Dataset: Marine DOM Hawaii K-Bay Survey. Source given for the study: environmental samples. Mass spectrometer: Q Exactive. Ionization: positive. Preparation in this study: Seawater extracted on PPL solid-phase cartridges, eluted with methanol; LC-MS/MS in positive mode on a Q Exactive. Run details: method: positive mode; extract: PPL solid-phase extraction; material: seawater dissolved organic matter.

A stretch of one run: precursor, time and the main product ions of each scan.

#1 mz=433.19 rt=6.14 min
Ion m/z: 93.0698,95.0855,109.0647,119.0856,123.0801,135.0802,145.1015,149.0962,161.0965,163.0751,169.1014,171.1165,199.1119,271.1870,281.1518,369.1695,371.1474,371.1877,387.1814,397.1638,415.1740,433.1837
Rel. Int.: 10,9,9,10,7,12,8,7,9,8,8,10,10,9,9,11,9,8,9,10,16,100

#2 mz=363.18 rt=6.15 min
Ion m/z: 105.0700,159.1167,171.1165,185.0960,187.1121,199.1114,229.1228,241.1227,253.1585,271.1338,281.1530,285.1480,299.1633,301.1428,317.1387,317.1747,327.1589,345.1327,345.1706,346.1696,347.1494,363.1798
Rel. Int.: 16,18,21,20,16,18,23,19,16,17,16,19,26,22,22,17,18,27,45,28,31,100

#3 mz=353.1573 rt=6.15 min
Ion m/z: 99.0440,119.0858,143.0704,157.1011,163.1325,173.0956,187.1118,229.1226,230.1411,231.1379,243.1380,245.1544,273.1485,275.1274,289.1428,291.1219,291.1583,301.1429,319.1535,335.1488,337.1645,353.1578
Rel. Int.: 60,34,50,32,34,34,46,44,41,34,39,39,55,40,56,34,59,49,84,41,95,100

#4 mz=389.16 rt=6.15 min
Ion m/z: 81.0700,107.0853,109.0647,119.0853,123.0803,145.1012,147.0801,157.1010,159.0800,159.1164,165.0903,173.0959,211.1115,283.1319,325.1414,343.1547,343.1906,345.1681,371.1451,371.1861,372.1823,389.1573
Rel. Int.: 7,10,9,9,7,7,7,7,7,10,8,8,7,7,7,11,8,7,14,9,8,100

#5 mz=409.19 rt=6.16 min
Ion m/z: 109.0647,135.0804,145.1009,225.1277,229.1221,283.1327,285.1483,287.1269,299.1270,301.1426,313.1429,329.1437,329.1747,345.1696,347.1488,357.1702,373.1670,375.1409,375.1822,391.1793,393.1490,409.1863
Rel. Int.: 41,46,44,39,41,40,40,38,39,45,41,51,51,46,64,47,41,75,75,52,83,100

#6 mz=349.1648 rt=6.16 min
Ion m/z: 107.0855,119.0856,131.0856,157.1014,159.1167,171.1169,173.0963,199.1130,211.1123,215.1079,229.1216,243.1381,257.1530,285.1484,287.1634,303.1587,313.1423,315.1582,331.1544,332.1525,333.1695,349.1636
Rel. Int.: 17,15,14,15,15,21,22,14,15,15,21,24,21,28,15,29,17,30,39,22,28,100

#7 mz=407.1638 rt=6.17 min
Ion m/z: 107.0854,109.0648,135.0803,145.1012,173.0963,187.1120,213.1276,215.1066,267.1374,283.1322,301.1443,327.1585,329.1374,343.1544,345.1700,361.1645,371.1480,373.1668,389.1561,390.1523,391.1766,407.1672
Rel. Int.: 11,13,11,11,11,11,11,11,11,12,11,15,11,15,12,11,11,23,20,14,16,100

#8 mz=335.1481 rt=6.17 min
Ion m/z: 109.0647,119.0857,143.0858,145.1014,157.1009,159.1170,187.1126,215.1070,225.1279,229.1229,243.1367,257.1160,271.1321,273.1485,275.1259,289.1429,299.1628,301.1428,317.1382,317.1746,319.1546,335.1471
Rel. Int.: 12,16,11,15,17,18,15,13,12,14,19,13,16,16,12,25,14,16,28,17,16,100

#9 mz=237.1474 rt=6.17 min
Ion m/z: 93.0699,105.0700,107.0858,109.0651,119.0854,121.1016,131.0857,133.1017,135.0807,135.1169,137.0965,145.1017,149.0961,159.0810,159.1170,163.0760,177.0917,177.1275,181.0859,191.1075,219.1380,237.1482
Rel. Int.: 8,9,6,9,9,6,9,7,7,6,7,7,9,6,20,10,8,13,11,7,19,100

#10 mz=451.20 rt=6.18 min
Ion m/z: 93.0698,95.0856,109.0647,119.0855,123.0804,133.1011,147.0806,157.1011,187.1115,189.0909,243.1011,325.1421,353.1734,371.1487,371.1852,389.1595,399.1817,417.1523,417.1994,433.1873,447.3470,451.2033
Rel. Int.: 35,36,35,35,44,37,37,38,40,37,37,47,44,47,37,48,44,56,62,36,52,100

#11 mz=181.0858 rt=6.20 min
Ion m/z: 79.0544,93.0699,95.0492,105.0336,106.0369,107.0855,121.0647,121.1012,123.0441,123.0805,124.0473,135.1167,163.0753,163.1117,164.0698,181.0862
Rel. Int.: 18,3,6,100,10,3,2,8,34,3,3,6,4,3,3,4

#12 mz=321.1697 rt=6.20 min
Ion m/z: 109.0649,119.0855,133.1012,145.1011,159.0809,159.1172,187.1119,201.1274,215.1070,229.1227,243.1018,243.1374,257.1179,257.1536,259.1332,275.1637,285.1483,303.1245,303.1590,304.1569,305.1374,321.1690
Rel. Int.: 24,27,22,25,22,24,25,22,25,28,21,27,22,32,21,26,25,26,43,27,24,100

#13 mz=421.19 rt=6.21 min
Ion m/z: 83.0495,95.0492,107.0856,109.0650,119.0855,121.0647,123.0806,183.1170,225.1276,255.1373,269.1527,297.1484,313.1429,341.1751,357.1688,359.1486,359.1856,387.1418,387.1843,403.1764,405.1998,421.1930
Rel. Int.: 14,15,17,20,14,16,13,16,14,17,14,14,14,17,14,15,16,16,19,27,18,100

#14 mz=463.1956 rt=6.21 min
Ion m/z: 83.0493,95.0491,107.0854,109.0651,119.0856,121.0647,125.0598,133.1014,135.0803,145.1011,157.1013,161.0960,173.0957,213.0911,283.1328,309.1473,383.1852,399.1800,429.1898,446.1837,447.1614,447.3458
Rel. Int.: 100,83,94,73,82,76,76,96,80,80,75,78,91,76,70,67,100,72,85,86,78,99

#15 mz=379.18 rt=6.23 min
Ion m/z: 87.0440,119.0855,145.1013,155.0703,187.1118,199.1116,255.1377,269.1530,299.1632,301.1422,315.1582,316.1588,317.1413,317.1744,333.1704,343.1531,345.1328,345.1698,361.1655,362.1634,363.1409,363.1845
Rel. Int.: 76,58,58,63,57,68,82,55,54,71,80,55,58,55,62,66,89,80,91,68,100,85

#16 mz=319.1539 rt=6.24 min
Ion m/z: 107.0855,121.1015,136.0758,145.1013,157.1013,159.1170,169.1022,170.1080,171.1169,185.1324,199.1121,203.1061,213.1279,227.1073,241.1225,249.1334,255.1368,273.1484,301.1433,302.1414,302.1759,319.1532
Rel. Int.: 13,15,12,12,12,12,13,12,12,12,13,11,12,12,14,18,19,23,24,15,22,100

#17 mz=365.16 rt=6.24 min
Ion m/z: 159.1167,171.1171,173.0963,187.1122,199.1117,203.1062,229.1226,241.1228,243.1372,259.1327,285.1479,301.1426,303.1587,313.1425,319.1536,329.1750,331.1538,343.1120,347.1488,347.1860,349.1639,365.1575
Rel. Int.: 19,23,23,24,20,20,19,27,20,19,33,29,35,20,28,21,47,54,34,21,51,100

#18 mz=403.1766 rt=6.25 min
Ion m/z: 83.0492,95.0491,95.0854,99.0440,107.0855,109.0648,123.0802,131.0858,133.1012,135.0803,145.1015,159.1172,161.0963,189.0908,297.1479,323.1510,339.1589,357.1707,363.1412,385.1613,386.1993,403.1736
Rel. Int.: 7,7,7,7,7,6,6,7,7,6,6,7,6,6,7,6,7,7,8,11,7,100

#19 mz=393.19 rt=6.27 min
Ion m/z: 95.0492,109.0648,131.0853,143.0858,145.1013,159.0809,187.1115,225.1274,227.1072,243.1383,269.1526,285.1477,313.1426,329.1749,331.1538,357.1703,359.1489,375.1381,375.1831,376.1820,377.1591,393.1915
Rel. Int.: 26,26,27,26,33,29,26,27,29,29,30,31,43,39,50,29,62,33,42,29,74,100

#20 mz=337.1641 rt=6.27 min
Ion m/z: 101.0597,107.0856,145.1014,171.1165,173.0959,175.1118,213.1284,217.1223,231.1388,257.1536,259.1324,273.1480,275.1626,291.1589,301.1426,303.1585,315.1163,319.1540,320.1541,321.1328,321.1694,337.1631
Rel. Int.: 23,18,21,23,19,18,18,19,22,21,19,29,18,19,28,31,47,39,19,29,27,100

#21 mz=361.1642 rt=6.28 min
Ion m/z: 95.0857,105.0698,107.0855,119.0856,159.0805,163.0756,171.1168,173.0961,183.1169,187.1115,213.1274,237.1269,255.1378,269.1537,297.1479,315.1586,325.1427,343.1543,344.1515,344.1884,345.1704,361.1635
Rel. Int.: 9,7,8,7,7,8,9,7,9,7,7,7,8,9,15,20,8,18,10,8,8,100

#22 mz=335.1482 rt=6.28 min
Ion m/z: 159.1179,171.1165,173.0960,173.1326,185.1328,187.1120,215.1064,229.1217,243.1377,257.1169,257.1543,271.1325,271.1687,273.1482,289.1432,299.1275,301.1424,317.1379,317.1753,318.1727,319.1531,335.1467
Rel. Int.: 13,14,14,13,15,16,13,19,21,14,20,25,13,15,21,13,13,29,18,18,20,100

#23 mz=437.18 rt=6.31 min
Ion m/z: 83.0495,95.0493,105.0698,109.0649,145.1013,159.1165,161.0961,203.1064,297.1487,311.1638,313.1427,327.1586,339.1590,357.1703,359.1501,375.1837,385.1619,403.1768,419.1701,420.1706,421.1907,437.1796
Rel. Int.: 19,25,20,22,18,19,18,21,19,20,24,19,20,32,18,26,26,53,20,19,37,100

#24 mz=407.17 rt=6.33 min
Ion m/z: 107.0858,109.0647,145.1012,157.1014,159.1169,203.1065,227.1075,255.1384,283.1322,299.1644,301.1429,311.1266,327.1595,343.1547,345.1703,371.1475,373.1655,375.1429,389.1531,390.1943,391.1789,407.1673
Rel. Int.: 14,15,13,13,13,13,14,14,13,13,12,12,16,16,16,14,26,14,17,13,20,100

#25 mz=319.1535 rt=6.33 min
Ion m/z: 107.0854,119.0854,145.1012,157.1010,159.1169,161.0961,163.0752,169.1018,171.1168,185.1323,187.1118,199.1115,213.1268,227.1432,241.1219,249.1336,255.1373,259.1330,273.1481,301.1427,302.1423,319.1526
Rel. Int.: 10,11,11,15,12,12,11,11,13,14,11,11,12,11,11,16,13,11,16,22,11,100

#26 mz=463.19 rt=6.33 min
Ion m/z: 83.0495,93.0698,95.0491,95.0855,105.0700,107.0855,109.0648,111.0808,119.0855,123.0804,157.1013,163.0759,173.0958,177.0912,209.1329,279.1373,383.1842,399.1778,401.1537,429.1893,445.1857,447.3459
Rel. Int.: 57,66,53,60,50,53,51,46,69,66,53,48,69,62,52,50,58,51,42,66,100,59

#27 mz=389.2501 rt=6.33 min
Ion m/z: 81.0701,83.0491,95.0491,107.0856,109.0649,123.0802,125.0596,135.0806,145.1012,163.0752,173.0966,187.1118,209.1330,241.1227,269.1541,349.1259,349.1642,353.1740,371.1486,371.1851,372.1814,389.2512
Rel. Int.: 2,1,2,1,2,2,2,2,2,2,2,2,2,2,1,2,2,1,2,2,2,100

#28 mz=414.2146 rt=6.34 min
Ion m/z: 95.0492,109.0648,119.0856,145.1012,163.0755,175.1118,203.1065,227.1071,229.1224,259.1327,287.1637,301.1430,315.1579,319.1541,333.1696,351.1453,361.1641,365.1607,373.1622,379.1371,379.1778,397.1942
Rel. Int.: 38,35,34,38,39,39,35,34,34,35,37,43,48,35,73,45,58,38,50,35,100,40

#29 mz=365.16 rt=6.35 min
Ion m/z: 119.0857,135.0807,145.1015,157.1010,159.1170,171.1167,185.1329,199.1111,241.1220,259.1324,285.1480,287.1639,301.1429,303.1586,319.1538,331.1539,343.1121,347.1490,347.1867,348.1851,349.1649,365.1578
Rel. Int.: 21,22,21,21,21,25,21,22,20,25,31,23,36,34,27,50,46,31,21,21,61,100

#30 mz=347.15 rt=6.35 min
Ion m/z: 93.0697,95.0856,109.0650,119.0854,131.0855,133.1013,157.1015,171.1169,183.1159,187.1115,213.1275,227.1069,241.1221,255.1380,283.1333,283.1689,301.1433,301.1799,329.1374,329.1745,330.1733,347.1473
Rel. Int.: 10,10,13,11,10,12,11,11,13,9,11,9,12,12,10,11,16,10,16,26,16,100

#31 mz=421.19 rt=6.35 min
Ion m/z: 107.0855,109.0648,119.0857,197.1324,255.1375,283.1321,295.1313,311.1623,325.1447,341.1360,341.1751,343.1544,357.1712,359.1497,359.1863,385.1641,387.1417,387.1845,389.1614,403.1765,405.1479,421.1881
Rel. Int.: 22,21,26,21,22,22,21,21,27,24,34,23,29,26,22,22,23,34,23,39,29,100

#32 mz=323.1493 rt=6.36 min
Ion m/z: 101.0597,107.0857,115.0753,119.0855,145.1007,157.1012,159.1168,171.1168,173.1322,199.1118,201.1270,203.1071,217.1224,245.1171,259.1314,261.1489,277.1418,287.1639,305.1373,305.1734,307.1534,323.1470
Rel. Int.: 39,23,50,29,23,28,27,30,31,26,22,23,34,32,25,23,27,22,37,28,33,100

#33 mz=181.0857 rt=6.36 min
Ion m/z: 79.0545,80.0578,95.0492,105.0335,106.0369,121.1011,123.0440,123.0797,124.0473,163.0755,181.0860
Rel. Int.: 39,4,6,100,10,3,77,2,9,2,2

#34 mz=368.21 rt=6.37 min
Ion m/z: 107.0856,123.0806,133.1011,145.1014,157.1008,185.0964,231.1028,245.1174,259.1331,273.1139,273.1472,287.1285,287.1640,291.1223,305.1381,305.1745,315.1583,333.1322,333.1696,351.1436,351.1812,368.2061
Rel. Int.: 41,36,41,47,40,37,39,47,39,40,40,38,70,48,53,56,62,74,100,89,79,65

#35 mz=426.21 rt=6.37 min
Ion m/z: 109.0648,135.0803,173.0965,177.0914,199.1116,215.1281,271.1321,285.1474,299.1273,313.1430,327.1597,331.1537,345.1698,359.1490,363.1442,363.1844,373.1643,391.1357,391.1768,408.2314,409.1934,426.2088
Rel. Int.: 38,42,45,47,40,57,36,42,36,40,44,68,64,40,37,48,51,39,100,45,68,41

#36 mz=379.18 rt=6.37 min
Ion m/z: 109.0648,157.1012,171.1169,213.1284,241.1227,255.1382,273.1491,283.1066,299.1629,301.1430,315.1295,315.1624,317.1744,327.1580,333.1695,343.1537,345.1331,345.1703,361.1649,362.1630,363.1398,363.1838
Rel. Int.: 46,55,52,54,53,59,62,75,71,77,50,74,59,46,52,50,46,91,100,62,70,76

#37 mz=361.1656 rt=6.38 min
Ion m/z: 105.0701,107.0855,109.0649,119.0854,121.1011,133.1012,145.1010,157.1015,173.0960,185.0959,237.1273,255.1377,269.1530,285.1228,297.1483,315.1582,316.1576,317.1471,325.1428,343.1545,344.1539,361.1631
Rel. Int.: 7,10,9,7,7,10,8,10,9,8,8,10,9,15,14,16,8,8,7,17,9,100

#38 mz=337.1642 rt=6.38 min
Ion m/z: 101.0598,121.1011,133.1009,171.1172,173.0957,213.1270,229.1224,231.1378,245.1532,257.1531,259.1331,273.1483,275.1287,291.1582,301.1424,303.1580,315.1167,319.1534,320.1537,321.1326,321.1690,337.1626
Rel. Int.: 24,18,18,26,21,22,19,20,21,21,19,39,20,22,19,34,30,38,25,26,36,100

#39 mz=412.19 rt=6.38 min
Ion m/z: 95.0854,161.0961,163.0753,173.0961,211.1120,229.1228,257.1171,257.1533,271.1325,285.1480,299.1273,303.1612,313.1431,317.1382,331.1536,335.1474,345.1343,349.1652,359.1492,363.1419,377.1595,395.1715
Rel. Int.: 39,35,36,39,37,45,39,35,50,41,37,42,38,67,96,48,46,55,61,49,100,85

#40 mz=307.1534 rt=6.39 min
Ion m/z: 101.0598,105.0700,115.0754,123.0805,145.1013,157.1016,159.1168,173.0959,173.1319,183.1167,187.1115,201.1272,229.1228,243.1387,247.1318,261.1490,267.1203,289.1436,289.1799,290.1412,290.1762,307.1522
Rel. Int.: 100,11,10,9,13,11,10,13,11,9,13,13,14,15,12,13,10,22,11,9,10,71

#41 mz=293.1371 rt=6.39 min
Ion m/z: 93.0700,101.0597,111.0440,119.0854,121.0649,133.1011,143.0703,145.1015,159.1169,161.0810,171.1170,173.0954,175.1117,187.1117,201.1118,215.1061,229.1222,233.1163,247.1322,248.1275,275.1271,293.1364
Rel. Int.: 22,42,33,23,22,21,25,27,29,32,19,26,21,33,33,21,29,22,24,24,26,100

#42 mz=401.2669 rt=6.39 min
Ion m/z: 100.1121,107.0848,111.0442,114.0915,128.0707,140.0697,163.0744,182.1541,210.1490,211.1526,227.1748,228.1598,242.1751,259.2020,337.2128,338.2123,361.1600,367.1729,369.1410,369.2384,370.2418,401.2612
Rel. Int.: 33,6,16,18,10,6,6,26,100,18,7,14,43,15,19,6,9,7,11,35,8,19

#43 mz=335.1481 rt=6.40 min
Ion m/z: 105.0699,145.1012,157.1013,159.1170,185.1322,187.1120,215.1066,229.1228,243.1383,257.1173,271.1361,271.1654,273.1502,289.1429,289.1791,299.1633,301.1418,317.1377,317.1747,318.1729,319.1542,335.1467
Rel. Int.: 15,16,15,14,16,16,14,19,16,14,16,14,15,20,15,17,15,26,24,17,23,100

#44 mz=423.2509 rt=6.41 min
Ion m/z: 95.0493,119.0858,133.1016,149.0966,173.0964,177.0914,185.1331,201.0917,215.1076,285.1498,315.1273,315.1607,329.1384,343.1554,347.1487,361.1659,371.1478,389.1601,389.2007,405.1981,407.1679,423.2475
Rel. Int.: 11,11,13,10,11,12,11,11,11,13,11,11,13,19,14,22,14,33,13,13,22,100

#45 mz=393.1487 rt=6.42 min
Ion m/z: 119.0853,133.1016,187.1107,199.1119,203.1066,227.1073,241.1221,243.1374,261.1097,269.1534,313.1421,315.1589,329.1740,331.1541,357.1695,359.1491,359.1864,375.1397,375.1823,376.1808,377.1593,393.1519
Rel. Int.: 7,6,6,5,6,6,5,5,11,8,9,7,7,11,6,10,6,6,9,6,12,100

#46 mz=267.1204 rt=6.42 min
Ion m/z: 95.0854,119.0854,133.1009,145.1010,147.0804,147.1166,151.0754,161.0961,161.1324,175.1117,189.0903,189.1279,193.0861,203.1432,205.1223,207.1012,221.1172,231.1017,249.1125,249.1487,250.1410,267.1201
Rel. Int.: 4,6,6,4,5,5,6,5,4,5,5,6,5,5,5,5,4,6,6,8,10,100

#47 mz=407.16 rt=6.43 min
Ion m/z: 95.0493,107.0856,145.1015,157.1014,171.1167,187.1122,213.1275,241.1223,255.1375,267.1372,283.1327,301.1422,327.1579,329.1379,343.1551,345.1682,361.1611,373.1645,375.1442,389.1558,390.1580,391.1776
Rel. Int.: 51,52,54,51,50,50,56,54,57,53,69,50,99,62,54,86,64,80,55,72,49,100

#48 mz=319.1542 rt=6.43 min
Ion m/z: 107.0852,119.0855,133.1010,157.1015,159.1166,169.1013,171.1173,185.1326,187.1123,199.1120,213.1269,227.1433,231.1383,241.1223,255.1380,259.1324,273.1481,301.1431,301.1796,302.1416,302.1775,319.1528
Rel. Int.: 16,11,12,18,12,12,20,13,14,13,20,13,13,13,17,14,24,21,15,11,13,100

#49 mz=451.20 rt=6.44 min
Ion m/z: 83.0493,93.0700,107.0856,117.0547,121.1010,147.1170,173.0962,199.1114,241.1235,281.1530,297.1483,325.1420,327.1580,353.1752,371.1858,389.1579,389.1974,399.1796,417.1990,435.2028,447.3472,451.1984
Rel. Int.: 21,20,20,20,20,19,27,22,20,20,19,21,26,23,33,24,24,26,40,24,25,100

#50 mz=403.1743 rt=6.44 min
Ion m/z: 83.0494,95.0855,97.0648,105.0702,107.0856,109.0650,119.0856,133.1012,145.1015,159.1169,161.0965,169.1012,171.1172,187.1121,325.1447,331.2088,341.1735,363.1419,371.1500,385.1643,386.1998,403.1737
Rel. Int.: 6,6,8,6,6,6,7,6,6,6,7,6,8,6,6,9,6,7,6,11,7,100

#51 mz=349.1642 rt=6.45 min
Ion m/z: 107.0855,119.0856,157.1011,159.1168,171.1172,197.1326,203.1077,225.1272,229.1225,243.1373,257.1544,271.1331,285.1481,287.1633,303.1584,313.1432,315.1580,331.1538,332.1507,333.1320,333.1694,349.1635
Rel. Int.: 13,14,17,14,13,14,14,13,18,19,17,17,25,15,20,21,16,27,16,16,22,100

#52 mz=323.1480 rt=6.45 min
Ion m/z: 107.0856,115.0752,119.0855,133.1008,145.1015,157.1012,159.1169,171.1167,173.1324,199.1118,217.1229,231.1379,243.1395,245.1161,259.1330,261.1488,277.1432,289.1434,305.1371,305.1732,307.1535,323.1469
Rel. Int.: 26,38,27,25,25,24,33,27,23,24,32,29,24,27,35,25,32,31,40,24,38,100

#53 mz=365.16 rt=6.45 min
Ion m/z: 109.0648,119.0858,157.1012,161.0962,171.1169,173.0961,187.1115,197.1325,257.1541,271.1322,285.1479,287.1274,301.1431,303.1582,329.1404,329.1678,331.1534,343.1125,347.1485,347.1857,349.1644,365.1574
Rel. Int.: 17,17,19,17,17,19,18,19,17,17,24,18,21,35,18,17,40,41,28,19,46,100

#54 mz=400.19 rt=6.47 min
Ion m/z: 107.0856,109.0649,119.0856,146.0369,147.0806,149.0961,151.0752,199.1120,204.1750,259.1333,273.1482,305.1366,319.1536,323.1479,333.1330,337.1667,347.1490,351.1439,359.1479,365.1601,369.1411,383.1779
Rel. Int.: 38,42,41,37,39,38,38,36,59,36,48,51,66,36,46,40,47,53,54,100,99,45

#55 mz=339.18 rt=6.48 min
Ion m/z: 95.0855,101.0597,119.0858,121.1011,123.0802,133.1013,145.1012,157.1011,163.1330,173.1331,177.0915,187.1120,203.1064,217.1229,259.1328,275.1637,277.1432,303.1593,305.1375,305.1739,321.1696,323.1485
Rel. Int.: 46,60,40,36,36,42,35,39,52,40,39,42,40,53,49,42,66,37,90,46,46,100

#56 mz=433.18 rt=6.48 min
Ion m/z: 93.0698,95.0493,107.0855,109.0648,119.0854,121.0647,121.1015,125.0597,135.0805,145.1012,147.0804,149.0963,157.1013,173.0963,183.1169,189.0907,309.1476,353.1745,387.1808,415.1746,416.1696,417.1953
Rel. Int.: 70,69,79,63,84,57,60,66,57,72,56,66,58,55,70,68,60,70,70,100,66,52

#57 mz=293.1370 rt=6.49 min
Ion m/z: 107.0855,119.0857,121.0648,121.1010,123.0804,131.0852,145.1012,159.1171,161.0960,173.0958,187.1121,191.1060,193.1224,215.1069,229.1220,231.1383,233.1172,247.1316,257.1537,275.1275,275.1630,293.1361
Rel. Int.: 15,17,22,15,15,14,19,21,17,24,25,15,26,16,15,15,15,19,17,20,16,100

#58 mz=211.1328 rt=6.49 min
Ion m/z: 81.0702,88.9528,91.0542,93.0698,95.0856,105.0700,107.0858,109.0649,109.1012,111.0804,123.1165,133.1015,135.0804,137.0598,149.1321,151.0755,151.1116,153.0911,166.1591,175.1117,193.1217,211.1330
Rel. Int.: 59,55,43,60,54,48,89,70,57,45,44,49,73,51,60,61,100,98,63,43,68,53

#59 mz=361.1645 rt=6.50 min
Ion m/z: 83.0493,107.0854,109.0648,119.0854,123.0803,145.1011,157.1012,173.0959,187.1118,189.0911,209.1321,227.1436,269.1527,297.1483,299.1629,313.1270,315.1576,343.1553,344.1530,344.1925,345.1703,361.1632
Rel. Int.: 8,9,10,9,8,8,14,8,9,8,8,9,12,16,11,9,18,22,9,12,14,100

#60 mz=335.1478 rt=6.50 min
Ion m/z: 107.0856,119.0854,133.1011,157.1012,171.1167,173.0960,187.1117,201.1281,215.1069,229.1226,243.1373,271.1326,271.1684,273.1479,275.1281,289.1431,301.1436,317.1377,317.1748,318.1735,319.1543,335.1469
Rel. Int.: 12,16,12,15,16,14,12,13,12,18,22,20,14,14,12,22,14,19,24,15,23,100

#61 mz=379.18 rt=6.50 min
Ion m/z: 119.0855,133.1012,145.1016,157.1010,171.1170,217.1223,229.1230,255.1381,269.1536,271.1687,299.1631,315.1621,317.1750,327.1585,333.1696,343.1553,345.1326,345.1703,361.1647,362.1635,363.1418,363.1808
Rel. Int.: 47,40,46,51,40,39,40,53,47,41,45,64,58,42,46,42,55,77,100,51,43,85

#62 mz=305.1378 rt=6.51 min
Ion m/z: 81.0701,83.0492,93.0698,107.0856,131.0857,135.0802,145.1012,157.1009,159.1170,161.0963,171.1175,173.0964,173.1326,185.1324,199.1109,241.1587,259.1317,259.1680,287.1294,287.1638,288.1635,305.1370
Rel. Int.: 11,12,11,15,13,12,14,18,14,12,15,11,13,15,16,11,15,15,12,19,13,100

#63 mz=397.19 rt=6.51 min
Ion m/z: 107.0856,161.0958,173.0963,199.1116,213.1270,217.1221,227.1432,229.1227,243.1384,257.1552,299.1631,303.1219,303.1582,317.1373,317.1743,321.1695,335.1473,335.1847,345.1698,363.1431,363.1806,381.1512
Rel. Int.: 44,41,39,41,47,44,44,40,44,39,46,53,40,45,66,40,70,40,91,90,100,63
